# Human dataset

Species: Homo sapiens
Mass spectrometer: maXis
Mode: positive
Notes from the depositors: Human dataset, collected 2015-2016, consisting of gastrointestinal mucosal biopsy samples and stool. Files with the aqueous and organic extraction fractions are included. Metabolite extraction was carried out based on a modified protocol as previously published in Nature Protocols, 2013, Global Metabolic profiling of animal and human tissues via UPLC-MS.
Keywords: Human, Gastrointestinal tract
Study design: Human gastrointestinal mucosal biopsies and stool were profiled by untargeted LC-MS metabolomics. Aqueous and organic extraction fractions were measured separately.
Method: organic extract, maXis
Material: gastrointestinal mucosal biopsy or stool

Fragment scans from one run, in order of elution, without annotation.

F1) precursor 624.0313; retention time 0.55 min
622.0286 = 100
540.0041 = 14
477.9871 = 5
558.0151 = 4
475.9916 = 3
393.9686 = 3

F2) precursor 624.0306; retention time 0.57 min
622.0283 = 100
540.0042 = 11
477.9868 = 5
558.0130 = 4

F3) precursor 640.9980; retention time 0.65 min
602.0182 = 100
221.0606 = 28
455.9876 = 24
603.0309 = 24
582.0181 = 23
638.0061 = 16
637.9707 = 15
393.9555 = 15
604.0413 = 14
223.0550 = 13

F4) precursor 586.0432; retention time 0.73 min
558.0140 = 100
586.0423 = 59
331.9465 = 20
393.9637 = 20
221.0601 = 18
138.1593 = 17
373.9702 = 15
558.1270 = 15
309.9485 = 15
246.9244 = 14

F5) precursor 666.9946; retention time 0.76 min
622.0247 = 100
540.0074 = 11
622.1232 = 10
602.0242 = 10
477.9956 = 9
456.0737 = 8
623.0222 = 8
649.9592 = 8
294.1594 = 7
477.9698 = 7

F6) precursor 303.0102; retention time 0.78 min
186.0874 = 100
221.0570 = 46
185.0799 = 46
108.0674 = 33
223.0547 = 29
107.0583 = 18
169.0623 = 18
187.0922 = 13
222.0588 = 11
204.0312 = 10

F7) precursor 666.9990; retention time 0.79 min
622.0297 = 100
623.0240 = 21
540.0049 = 11
477.9883 = 11
582.0153 = 10
475.9977 = 9
618.9937 = 8
602.0137 = 8
622.1827 = 6
415.9750 = 6

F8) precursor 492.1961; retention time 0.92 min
172.0430 = 100
190.0528 = 91
285.1259 = 73
303.1367 = 60
302.0508 = 51
208.0638 = 50
284.0392 = 49
283.1311 = 44
379.1150 = 38
265.1198 = 32

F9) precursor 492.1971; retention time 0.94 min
190.0538 = 100
172.0427 = 86
303.1362 = 78
283.1308 = 57
285.1263 = 53
208.0636 = 50
302.0507 = 48
379.1115 = 46
284.0401 = 34
266.0295 = 28

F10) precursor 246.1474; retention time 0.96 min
136.0721 = 100
151.0740 = 89
170.0475 = 33
160.0799 = 31
188.0573 = 30
206.0680 = 21
152.0377 = 21
142.0698 = 20
114.0912 = 11
171.0545 = 11

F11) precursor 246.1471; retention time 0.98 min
136.0724 = 100
170.0478 = 46
151.0738 = 42
160.0771 = 30
152.0362 = 29
188.0575 = 29
142.0683 = 19
96.0806 = 14
133.0649 = 12
206.0650 = 9

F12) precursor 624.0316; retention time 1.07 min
622.0285 = 100
540.0036 = 13
477.9873 = 5
558.0142 = 4
393.9689 = 4
475.9916 = 4
455.9848 = 3

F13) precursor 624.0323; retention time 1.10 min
622.0286 = 100
540.0043 = 12
477.9872 = 5
558.0142 = 4
393.9691 = 4
455.9848 = 3

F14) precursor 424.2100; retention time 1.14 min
216.0528 = 100
198.0418 = 95
234.0637 = 22
311.1261 = 20
170.0476 = 10
329.1372 = 7
217.0570 = 5
199.0464 = 5
200.0459 = 4
235.0703 = 4

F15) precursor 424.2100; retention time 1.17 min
198.0423 = 100
216.0538 = 96
234.0638 = 31
311.1263 = 29
199.0463 = 10
170.0464 = 9
329.1356 = 9
283.1304 = 7
188.0586 = 6
217.0559 = 6

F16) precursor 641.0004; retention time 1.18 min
602.0233 = 100
561.9970 = 16
603.0267 = 16
540.0552 = 13
395.3043 = 13
416.9581 = 12
582.0186 = 12
136.0755 = 12
336.2447 = 12
522.0012 = 12

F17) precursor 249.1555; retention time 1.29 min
136.0729 = 100
137.0776 = 13
133.9708 = 10
166.0937 = 10
115.9587 = 9
200.1313 = 7
119.0827 = 7
188.0668 = 7
200.9110 = 7
213.0436 = 7

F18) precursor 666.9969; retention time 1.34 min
622.0264 = 100
623.0547 = 18
105.9863 = 17
619.9682 = 15
168.8951 = 14
457.8541 = 14
622.1528 = 14
478.0194 = 14
562.0197 = 13
591.8022 = 13

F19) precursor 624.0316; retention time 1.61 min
622.0286 = 100
540.0040 = 12
477.9875 = 5
558.0147 = 4
475.9903 = 3

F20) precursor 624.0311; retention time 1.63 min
622.0286 = 100
540.0037 = 12
477.9868 = 5
558.0135 = 4
475.9915 = 3

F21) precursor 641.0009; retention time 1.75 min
602.0223 = 100
393.9720 = 22
331.9539 = 20
582.0261 = 17
468.9021 = 16
602.8546 = 16
603.0313 = 16
637.9681 = 16
602.9814 = 16
517.9975 = 15

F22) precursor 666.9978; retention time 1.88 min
622.0228 = 100
602.0168 = 42
540.0043 = 23
620.4393 = 18
623.0234 = 17
500.9869 = 14
394.9722 = 13
455.9862 = 13
595.2017 = 13
345.9250 = 13

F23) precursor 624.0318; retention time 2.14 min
622.0284 = 100
540.0042 = 13
477.9874 = 5
558.0143 = 4
393.9695 = 3

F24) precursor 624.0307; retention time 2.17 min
622.0284 = 100
540.0043 = 13
477.9868 = 5
558.0133 = 4
393.9689 = 3

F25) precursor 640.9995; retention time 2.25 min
602.0200 = 100
603.0229 = 29
517.9979 = 22
582.0062 = 17
617.9591 = 16
392.0151 = 13
540.0048 = 13
476.2134 = 12
71.9424 = 12
309.9915 = 11

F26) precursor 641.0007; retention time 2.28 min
602.0175 = 100
603.0216 = 20
582.0109 = 17
619.9504 = 17
332.9904 = 16
110.0695 = 15
127.1160 = 15
601.1424 = 14
144.0645 = 14
480.7223 = 14

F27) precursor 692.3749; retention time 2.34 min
169.0956 = 100
342.1229 = 69
602.0183 = 69
240.1315 = 51
622.0266 = 49
212.1395 = 48
343.1272 = 41
408.2203 = 38
324.1147 = 36
213.0812 = 35

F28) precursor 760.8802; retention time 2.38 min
342.1267 = 100
240.1305 = 82
413.1627 = 56
169.0956 = 42
213.0867 = 38
677.9567 = 31
444.2415 = 29
259.0914 = 26
360.1373 = 26
612.3339 = 26

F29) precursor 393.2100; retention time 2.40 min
393.2061 = 100
328.1585 = 15
311.1612 = 14
120.0792 = 12
327.1640 = 12
169.0296 = 11
329.1754 = 10
197.1266 = 9
347.1849 = 9
173.0159 = 8

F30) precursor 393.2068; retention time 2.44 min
393.2070 = 100
129.0987 = 15
309.1471 = 13
327.1573 = 12
329.1713 = 11
120.0808 = 8
248.1035 = 7
149.0221 = 7
278.1356 = 6
258.1390 = 6

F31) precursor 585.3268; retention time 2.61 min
558.0125 = 100
230.0753 = 86
300.1907 = 65
129.1033 = 44
186.0851 = 37
230.1477 = 35
169.0934 = 33
475.9962 = 29
202.0823 = 26
226.1525 = 26

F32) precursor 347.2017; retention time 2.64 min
347.2027 = 100
184.0812 = 12
203.1234 = 12
226.1503 = 12
120.0811 = 12
211.1725 = 12
172.0371 = 10
259.7657 = 10
91.0539 = 9
112.0842 = 9

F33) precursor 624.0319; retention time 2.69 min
622.0291 = 100
540.0048 = 12
477.9873 = 5
558.0150 = 4
393.9694 = 3

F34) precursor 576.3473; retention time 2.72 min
156.0111 = 100
287.0169 = 94
285.0212 = 32
288.0184 = 31
108.0441 = 28
271.1502 = 26
289.0142 = 23
158.0075 = 21
129.1006 = 20
157.0963 = 19

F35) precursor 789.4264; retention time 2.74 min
789.4275 = 100
175.1192 = 17
287.1399 = 14
356.1600 = 14
455.2292 = 10
473.2335 = 8
156.0103 = 7
229.1303 = 6
258.1447 = 6
357.1672 = 6

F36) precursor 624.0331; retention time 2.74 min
622.0299 = 100
540.0056 = 12
477.9882 = 5
558.0156 = 4

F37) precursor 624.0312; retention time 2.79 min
622.0284 = 100
540.0040 = 12
477.9874 = 5
558.0145 = 4
393.9682 = 3

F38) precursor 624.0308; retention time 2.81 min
622.0283 = 100
540.0043 = 12
477.9867 = 5
558.0132 = 4

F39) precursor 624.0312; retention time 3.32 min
622.0279 = 100
540.0043 = 13
477.9871 = 4
558.0134 = 4
393.9683 = 3
475.9907 = 3
455.9841 = 3

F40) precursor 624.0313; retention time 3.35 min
622.0283 = 100
540.0042 = 13
477.9875 = 5
558.0143 = 4
475.9911 = 3
455.9852 = 3

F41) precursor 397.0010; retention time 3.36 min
204.0314 = 100
220.0258 = 88
206.0277 = 27
169.0616 = 25
267.9904 = 17
115.9584 = 12
222.0211 = 9
241.1118 = 7
123.0787 = 7
205.0352 = 7

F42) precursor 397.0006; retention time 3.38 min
204.0306 = 100
220.0229 = 46
206.0281 = 30
115.9593 = 19
181.0837 = 19
267.9888 = 18
168.0516 = 17
130.0145 = 17
329.9541 = 17
179.1097 = 14

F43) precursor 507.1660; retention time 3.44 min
133.0636 = 100
225.0413 = 100
243.0513 = 99
189.0205 = 98
207.0311 = 88
375.1104 = 48
357.0976 = 38
339.0867 = 25
282.0682 = 14
208.0354 = 13

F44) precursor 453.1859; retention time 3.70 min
453.1896 = 100
95.0870 = 11
155.0404 = 11
192.0237 = 11
257.1546 = 11
237.1072 = 10
279.1507 = 10
344.7171 = 10
201.0745 = 10
253.0496 = 10

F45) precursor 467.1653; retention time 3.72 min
467.1645 = 100
181.0853 = 14
279.0313 = 13
279.1575 = 12
123.0428 = 12
310.0090 = 12
310.9827 = 12
149.0722 = 11
178.9713 = 11
351.2358 = 11

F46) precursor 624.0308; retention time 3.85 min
622.0283 = 100
540.0040 = 12
477.9870 = 5
558.0134 = 4
393.9688 = 3

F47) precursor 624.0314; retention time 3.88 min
622.0283 = 100
540.0040 = 13
477.9872 = 5
558.0142 = 4
393.9684 = 3

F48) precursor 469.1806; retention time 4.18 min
469.1808 = 100
319.1139 = 13
133.0639 = 11
451.1953 = 10
189.0222 = 10
367.1821 = 8
208.9408 = 8
301.1141 = 8
205.0799 = 8
449.3703 = 8

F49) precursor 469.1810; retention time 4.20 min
469.1797 = 100
319.1125 = 27
184.0721 = 14
381.1000 = 13
255.1157 = 12
239.9774 = 11
191.0253 = 10
215.0620 = 9
331.0600 = 9
47.0336 = 9

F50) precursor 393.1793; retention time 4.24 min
393.1793 = 100
209.0501 = 20
307.1389 = 19
146.0757 = 16
297.9835 = 16
184.0704 = 14
247.9339 = 14
243.9320 = 13
331.2083 = 13
115.0056 = 13

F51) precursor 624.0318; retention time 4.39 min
622.0284 = 100
540.0036 = 13
477.9878 = 5
558.0153 = 4
475.9916 = 3

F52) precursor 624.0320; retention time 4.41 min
622.0286 = 100
540.0041 = 13
477.9870 = 5
558.0145 = 4
475.9910 = 3

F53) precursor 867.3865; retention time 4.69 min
437.1898 = 100
438.1965 = 27
453.1865 = 25
439.2022 = 20
603.5322 = 12
361.0602 = 11
178.1426 = 11
605.4197 = 10
454.1917 = 9
196.1388 = 8

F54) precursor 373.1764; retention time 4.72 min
175.0145 = 100
317.1140 = 26
233.1042 = 25
197.0819 = 21
176.0186 = 20
231.0770 = 19
261.0489 = 18
243.0433 = 17
286.9393 = 16
234.1046 = 15

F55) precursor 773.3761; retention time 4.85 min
331.1291 = 100
387.1915 = 77
332.1321 = 18
388.1945 = 13
175.0145 = 13
231.0767 = 6
275.0650 = 5
333.1346 = 3

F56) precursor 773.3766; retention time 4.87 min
331.1255 = 100
387.1910 = 65
437.1923 = 49
184.0712 = 29
438.1917 = 27
388.1918 = 22
332.1270 = 20
119.0870 = 17
453.1973 = 17
404.7263 = 15

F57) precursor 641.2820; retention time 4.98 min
300.1087 = 100
242.0763 = 49
236.0871 = 41
437.1879 = 35
175.0390 = 31
367.1457 = 29
166.0382 = 27
233.0719 = 24
119.0850 = 24
178.0544 = 21

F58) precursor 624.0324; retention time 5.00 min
622.0284 = 100
540.0045 = 11
477.9868 = 4
558.0142 = 4

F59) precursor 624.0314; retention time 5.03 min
622.0281 = 100
540.0043 = 12
477.9862 = 4
558.0128 = 4

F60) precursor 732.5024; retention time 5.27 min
318.2979 = 100
300.2864 = 30
319.3035 = 20
184.0717 = 18
437.1905 = 13
282.2772 = 8
283.2813 = 6
320.3046 = 3

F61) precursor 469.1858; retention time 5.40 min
469.1867 = 100
184.0719 = 13
154.9374 = 8
405.1504 = 8
133.0703 = 7
140.0701 = 7
120.0825 = 6
166.0374 = 6
293.8699 = 6
140.8452 = 6

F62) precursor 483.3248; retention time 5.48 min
184.0720 = 100
124.9997 = 19
104.1065 = 17
166.0612 = 6
185.0748 = 6
299.2534 = 5
464.3057 = 3

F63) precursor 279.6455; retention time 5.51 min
184.0732 = 100
124.9982 = 66
180.9557 = 54
154.9396 = 36
104.1061 = 33
136.9318 = 30
240.0969 = 30
181.0231 = 28
166.0636 = 25
112.9923 = 23

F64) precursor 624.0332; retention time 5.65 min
622.0284 = 100
540.0037 = 13
477.9874 = 5
558.0147 = 4
393.9693 = 3

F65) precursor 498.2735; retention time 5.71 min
184.0696 = 100
313.2674 = 65
314.2703 = 17
155.0070 = 14
173.0161 = 9
326.2624 = 9
185.0724 = 7
98.9830 = 6
124.9972 = 5
239.2326 = 4

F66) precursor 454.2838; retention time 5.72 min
313.2682 = 100
314.2692 = 21
257.2403 = 13
109.0988 = 7
283.2692 = 6
282.2757 = 6
117.0874 = 5
308.2256 = 5
406.1517 = 5
168.0981 = 4

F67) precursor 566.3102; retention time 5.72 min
184.0691 = 100
507.2393 = 32
104.1047 = 21
508.2416 = 9
146.9787 = 8
124.9971 = 7
566.3138 = 4
550.3164 = 4
185.0731 = 4
258.1057 = 3

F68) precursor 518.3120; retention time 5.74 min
184.0694 = 100
146.9785 = 80
313.2673 = 71
459.2383 = 48
104.1051 = 23
314.2712 = 17
518.3113 = 15
460.2411 = 12
185.0729 = 9
239.2326 = 5

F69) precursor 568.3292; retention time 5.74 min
184.0697 = 100
104.1045 = 26
568.3282 = 19
185.0717 = 7
124.9977 = 7
550.3177 = 4
507.2369 = 4

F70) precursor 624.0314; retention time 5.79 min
622.0284 = 100
540.0037 = 12
477.9870 = 5
558.0148 = 4
393.9681 = 3

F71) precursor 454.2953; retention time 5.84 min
313.2738 = 100
314.2761 = 19
282.2783 = 15
155.0097 = 5

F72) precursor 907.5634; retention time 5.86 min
313.2682 = 100
454.2852 = 81
436.2744 = 22
314.2711 = 21
455.2874 = 18
393.2323 = 10
282.2732 = 8
437.2776 = 5
216.0589 = 4

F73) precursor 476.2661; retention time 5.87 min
433.2250 = 100
313.2669 = 63
434.2275 = 24
415.2120 = 17
314.2713 = 13
339.2819 = 11
308.9395 = 10
353.2585 = 10
194.9992 = 10
136.9303 = 9

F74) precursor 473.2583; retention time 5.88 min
433.2255 = 100
313.2677 = 49
195.0003 = 28
449.1912 = 23
415.2124 = 22
434.2297 = 14
120.9638 = 13
308.9377 = 12
431.1844 = 12
467.1978 = 11

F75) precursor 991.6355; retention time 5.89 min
496.3233 = 100
497.3244 = 63
184.0666 = 43
991.6354 = 28
104.1033 = 25
478.3099 = 12
498.3257 = 8

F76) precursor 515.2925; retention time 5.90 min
459.2293 = 100
104.1030 = 38
313.2603 = 25
146.9755 = 19
460.2325 = 10
478.3083 = 9
184.0661 = 4
314.2646 = 4
162.9394 = 4
240.0891 = 3

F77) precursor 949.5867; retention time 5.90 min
496.3194 = 100
497.3211 = 28
184.0657 = 28
104.1021 = 10
478.3086 = 5
498.3246 = 4

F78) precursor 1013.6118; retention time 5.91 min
518.3003 = 100
104.1025 = 46
459.2291 = 30
519.3028 = 27
1013.6104 = 13
460.2328 = 9
496.3168 = 7
520.3071 = 5
515.2924 = 5
510.3341 = 5

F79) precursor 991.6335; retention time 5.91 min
496.3215 = 100
497.3226 = 77
184.0660 = 47
991.6315 = 31
104.1030 = 30
478.3080 = 17
498.3237 = 12
497.0510 = 4
479.3115 = 4
185.0680 = 4

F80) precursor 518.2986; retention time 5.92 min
459.2277 = 100
104.1027 = 29
313.2588 = 21
146.9747 = 21
460.2307 = 21
518.2978 = 10
314.2626 = 4
184.0640 = 3

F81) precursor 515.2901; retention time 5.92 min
459.2275 = 100
104.1021 = 42
313.2589 = 26
146.9748 = 18
478.3084 = 12
460.2293 = 10
184.0639 = 5
162.9396 = 4
240.0887 = 4
180.9483 = 3

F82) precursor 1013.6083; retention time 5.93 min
518.2982 = 100
104.1022 = 48
459.2275 = 35
519.3016 = 25
1013.6071 = 13
460.2313 = 8
496.3155 = 6
520.3044 = 5
105.1054 = 4
510.3327 = 4

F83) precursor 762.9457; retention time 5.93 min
104.1022 = 100
184.0645 = 86
459.2280 = 29
518.2979 = 28
515.2894 = 23
515.7890 = 20
478.3080 = 16
485.7522 = 10
516.2896 = 9
762.9414 = 9

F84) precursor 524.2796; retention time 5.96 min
339.2764 = 100
340.2794 = 25
155.0038 = 19
352.2730 = 16
173.0147 = 14
265.2418 = 10
184.0649 = 9
98.9807 = 6
109.0968 = 5
106.0451 = 5

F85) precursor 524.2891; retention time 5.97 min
339.2829 = 100
184.0695 = 30
340.2865 = 21
155.0073 = 16
173.0167 = 13
352.2777 = 13
265.2475 = 11
98.9830 = 6
341.2896 = 5
247.2357 = 4

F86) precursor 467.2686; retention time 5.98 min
155.0067 = 100
313.2668 = 65
98.9817 = 39
314.2732 = 25
266.2758 = 20
327.2819 = 16
284.2893 = 13
95.0789 = 12
297.1769 = 10
231.0367 = 10

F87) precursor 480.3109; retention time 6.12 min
339.2895 = 100
340.2914 = 21
308.2937 = 15
265.2512 = 5
155.0096 = 5
309.2965 = 3

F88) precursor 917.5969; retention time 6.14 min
339.2887 = 100
480.3069 = 80
438.2960 = 53
462.2965 = 23
481.3100 = 22
340.2909 = 19
266.2827 = 15
439.2999 = 13
284.2939 = 9
216.0614 = 8

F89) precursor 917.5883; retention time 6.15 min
339.2845 = 100
480.3022 = 72
438.2922 = 58
462.2910 = 31
340.2873 = 26
266.2796 = 21
481.3053 = 18
308.2892 = 14
439.2946 = 13
284.2904 = 13

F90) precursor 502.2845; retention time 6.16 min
459.2411 = 100
339.2842 = 39
460.2451 = 22
195.0017 = 14
443.2451 = 14
441.2314 = 14
476.2143 = 11
361.2652 = 11
120.9636 = 10
502.2839 = 10

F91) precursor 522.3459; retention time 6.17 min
184.0701 = 100
104.1048 = 36
522.3432 = 26
124.9967 = 10
185.0715 = 9
339.2801 = 6
504.3316 = 6
258.1031 = 5

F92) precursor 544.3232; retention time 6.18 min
485.2508 = 100
486.2531 = 25
104.1040 = 24
339.2795 = 19
146.9774 = 18
544.3212 = 15
340.2813 = 5
487.2572 = 4
184.0665 = 3
504.3296 = 3

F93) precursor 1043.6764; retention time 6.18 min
522.3429 = 100
523.3450 = 27
184.0685 = 20
1043.6765 = 12
104.1044 = 11
524.3472 = 5
504.3312 = 4

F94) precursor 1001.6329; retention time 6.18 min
522.3408 = 100
480.3311 = 40
523.3443 = 30
184.0677 = 23
104.1040 = 16
481.3336 = 13
524.3489 = 7
504.3303 = 5
482.3426 = 4

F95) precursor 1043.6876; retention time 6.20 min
522.3480 = 100
523.3500 = 25
184.0703 = 22
104.1054 = 11
1043.6865 = 11
504.3351 = 5
524.3516 = 5

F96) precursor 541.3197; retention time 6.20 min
485.2557 = 100
104.1049 = 48
339.2827 = 23
146.9789 = 19
486.2567 = 17
504.3347 = 9
240.0948 = 5
184.0696 = 5
475.2049 = 5
340.2864 = 4

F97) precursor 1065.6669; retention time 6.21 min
544.3270 = 100
104.1058 = 34
485.2542 = 33
545.3310 = 26
1065.6630 = 11
486.2582 = 8
522.3468 = 8
546.3339 = 6
184.0695 = 6
523.3475 = 4

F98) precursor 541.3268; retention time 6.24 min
485.2611 = 100
104.1068 = 33
146.9817 = 24
486.2690 = 21
184.0713 = 17
504.3438 = 10
339.2882 = 10
246.9807 = 5
357.1915 = 4
361.2700 = 4

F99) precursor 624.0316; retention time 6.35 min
622.0279 = 100
540.0039 = 13
477.9871 = 5
558.0137 = 5
393.9683 = 3
475.9921 = 3

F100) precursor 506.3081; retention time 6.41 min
365.2933 = 100
184.0665 = 48
104.1029 = 40
334.2997 = 19
366.2979 = 15
155.0053 = 9
124.9954 = 9
95.0826 = 9
367.3017 = 8
181.0201 = 8
